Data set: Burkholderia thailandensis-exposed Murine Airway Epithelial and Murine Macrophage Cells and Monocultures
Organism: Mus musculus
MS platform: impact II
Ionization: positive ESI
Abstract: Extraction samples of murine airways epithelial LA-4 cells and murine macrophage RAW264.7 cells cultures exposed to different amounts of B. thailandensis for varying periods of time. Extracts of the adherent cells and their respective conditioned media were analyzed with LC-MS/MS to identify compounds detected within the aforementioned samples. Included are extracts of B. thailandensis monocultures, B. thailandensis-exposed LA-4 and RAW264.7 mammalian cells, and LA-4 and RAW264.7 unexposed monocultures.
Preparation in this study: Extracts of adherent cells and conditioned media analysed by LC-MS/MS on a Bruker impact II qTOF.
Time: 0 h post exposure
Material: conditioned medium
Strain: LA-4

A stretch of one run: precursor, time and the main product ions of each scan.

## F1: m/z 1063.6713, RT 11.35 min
104.1070 = 72% | 184.0734 = 100% | 258.1101 = 3% | 502.3282 = 6% | 520.3399 = 75% | 526.3295 = 4% | 544.3398 = 69% | 1063.6724 = 92%

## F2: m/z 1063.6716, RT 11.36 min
104.1071 = 71% | 184.0735 = 100% | 258.1101 = 3% | 502.3298 = 5% | 520.3404 = 65% | 526.3286 = 4% | 544.3399 = 59% | 1063.6715 = 89%

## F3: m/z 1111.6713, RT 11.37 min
86.0963 = 4% | 104.1070 = 84% | 105.1103 = 4% | 184.0734 = 96% | 185.0765 = 5% | 258.1103 = 3% | 507.2481 = 5% | 526.3301 = 7% | 544.3397 = 100% | 550.3295 = 6% | 566.3216 = 5% | 568.3398 = 88% | 1109.6536 = 3% | 1111.6719 = 98%

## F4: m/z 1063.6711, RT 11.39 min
104.1071 = 74% | 184.0735 = 100% | 258.1109 = 3% | 502.3290 = 4% | 520.3407 = 56% | 526.3317 = 4% | 544.3403 = 53% | 1063.6727 = 85%

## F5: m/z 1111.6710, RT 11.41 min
104.1070 = 85% | 184.0734 = 100% | 185.0770 = 6% | 258.1102 = 3% | 507.2496 = 4% | 526.3298 = 6% | 544.3403 = 89% | 550.3305 = 5% | 566.3214 = 4% | 568.3403 = 79% | 1109.6553 = 4% | 1111.6730 = 99%

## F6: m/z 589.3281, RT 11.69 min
104.1071 = 100% | 387.2884 = 5% | 533.2639 = 43% | 589.3294 = 31%

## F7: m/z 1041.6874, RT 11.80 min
104.1070 = 69% | 184.0734 = 100% | 258.1100 = 3% | 478.3297 = 6% | 496.3396 = 75% | 518.3229 = 1% | 528.3452 = 5% | 544.3400 = 2% | 546.3552 = 57% | 1039.6713 = 3% | 1041.6868 = 83%

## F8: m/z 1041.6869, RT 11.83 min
104.1072 = 64% | 184.0737 = 100% | 258.1111 = 3% | 478.3302 = 5% | 496.3406 = 59% | 528.3464 = 3% | 544.3406 = 3% | 546.3560 = 47% | 1039.6724 = 5% | 1041.6875 = 75%

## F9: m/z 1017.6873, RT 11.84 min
104.1071 = 15% | 184.0735 = 100% | 185.0772 = 6% | 258.1104 = 1% | 478.3288 = 2% | 496.3403 = 21% | 522.3557 = 7% | 1017.6868 = 33%

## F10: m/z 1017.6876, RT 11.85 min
104.1070 = 15% | 184.0735 = 100% | 185.0768 = 5% | 258.1102 = 1% | 478.3292 = 1% | 496.3401 = 19% | 522.3558 = 7% | 1017.6867 = 31%

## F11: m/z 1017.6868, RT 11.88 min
104.1069 = 14% | 184.0734 = 100% | 496.3398 = 19% | 522.3558 = 7% | 1017.6868 = 32%

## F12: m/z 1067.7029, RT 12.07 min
104.1071 = 100% | 184.0737 = 76% | 485.2650 = 22% | 504.3456 = 5% | 522.3561 = 57% | 544.3389 = 31% | 546.3558 = 47% | 1065.6855 = 32% | 1067.7021 = 79%

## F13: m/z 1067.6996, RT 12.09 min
104.1069 = 100% | 184.0735 = 70% | 485.2646 = 23% | 504.3452 = 4% | 522.3557 = 51% | 544.3373 = 32% | 546.3549 = 41% | 1065.6838 = 34% | 1067.7004 = 73%

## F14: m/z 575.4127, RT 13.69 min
86.0965 = 5% | 105.0699 = 13% | 124.9996 = 3% | 184.0733 = 28% | 575.4136 = 100%

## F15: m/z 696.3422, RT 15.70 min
147.1172 = 7% | 239.0466 = 5% | 337.0240 = 21% | 393.0863 = 29% | 525.1800 = 23% | 581.2425 = 42% | 637.3038 = 100% | 659.2845 = 14%

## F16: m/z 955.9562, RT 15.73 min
525.1805 = 3% | 581.2429 = 30% | 637.3049 = 100%

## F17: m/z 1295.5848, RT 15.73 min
637.3065 = 8% | 659.2865 = 100% | 660.2906 = 34% | 974.9518 = 3% | 977.9379 = 15% | 1293.6046 = 7% | 1295.5844 = 58%

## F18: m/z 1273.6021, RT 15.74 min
581.2429 = 16% | 637.3059 = 100% | 638.3093 = 37% | 639.3125 = 7% | 1273.6027 = 30%

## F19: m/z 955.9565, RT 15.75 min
525.1819 = 2% | 581.2424 = 30% | 637.3049 = 100%

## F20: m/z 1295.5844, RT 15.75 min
637.3055 = 8% | 659.2871 = 100% | 660.2913 = 34% | 974.9559 = 3% | 977.4355 = 15% | 1293.6021 = 5% | 1295.5856 = 57%

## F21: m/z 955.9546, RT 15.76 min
525.1805 = 3% | 581.2435 = 30% | 637.3055 = 100%

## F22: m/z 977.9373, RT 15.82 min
637.3045 = 7% | 659.2874 = 100% | 660.2909 = 38% | 974.9553 = 3% | 977.9380 = 82%

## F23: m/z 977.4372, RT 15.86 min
637.3051 = 9% | 659.2870 = 100% | 660.2896 = 37% | 975.4568 = 5%

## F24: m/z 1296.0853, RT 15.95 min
659.2860 = 100% | 660.2905 = 38% | 977.9357 = 24%

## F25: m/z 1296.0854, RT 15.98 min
659.2859 = 100% | 660.2904 = 33% | 977.9374 = 24%

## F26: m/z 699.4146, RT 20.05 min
86.0967 = 4% | 184.0734 = 100% | 699.4117 = 39%

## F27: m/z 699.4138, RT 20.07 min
86.0961 = 5% | 184.0732 = 100% | 699.4127 = 42%

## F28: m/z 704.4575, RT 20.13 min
86.0966 = 2% | 184.0733 = 100% | 704.4563 = 45%

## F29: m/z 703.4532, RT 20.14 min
86.0965 = 3% | 184.0734 = 87% | 703.4537 = 100%

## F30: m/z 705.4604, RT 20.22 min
86.0965 = 2% | 184.0739 = 100% | 703.4550 = 28%

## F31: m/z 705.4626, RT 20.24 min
86.0966 = 5% | 184.0741 = 100% | 703.4554 = 22%

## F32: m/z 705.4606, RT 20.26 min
86.0966 = 2% | 184.0743 = 100% | 703.4559 = 22%

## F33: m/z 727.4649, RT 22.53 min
184.0734 = 13% | 685.4333 = 100% | 725.5535 = 11%

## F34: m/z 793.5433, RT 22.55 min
129.1019 = 5% | 130.1590 = 100% | 184.0735 = 16% | 725.5555 = 12%

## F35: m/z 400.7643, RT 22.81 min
86.0962 = 19% | 125.0000 = 15% | 184.0735 = 100% | 264.2685 = 5% | 294.1578 = 4% | 371.2468 = 16% | 372.2451 = 10% | 380.2502 = 15% | 381.2497 = 7% | 389.2563 = 17% | 390.2559 = 6%

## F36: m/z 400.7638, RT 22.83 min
86.0965 = 20% | 125.0000 = 9% | 184.0737 = 100% | 294.1582 = 5% | 371.2450 = 17% | 372.2448 = 9% | 380.2498 = 15% | 389.2552 = 16% | 390.2550 = 7%
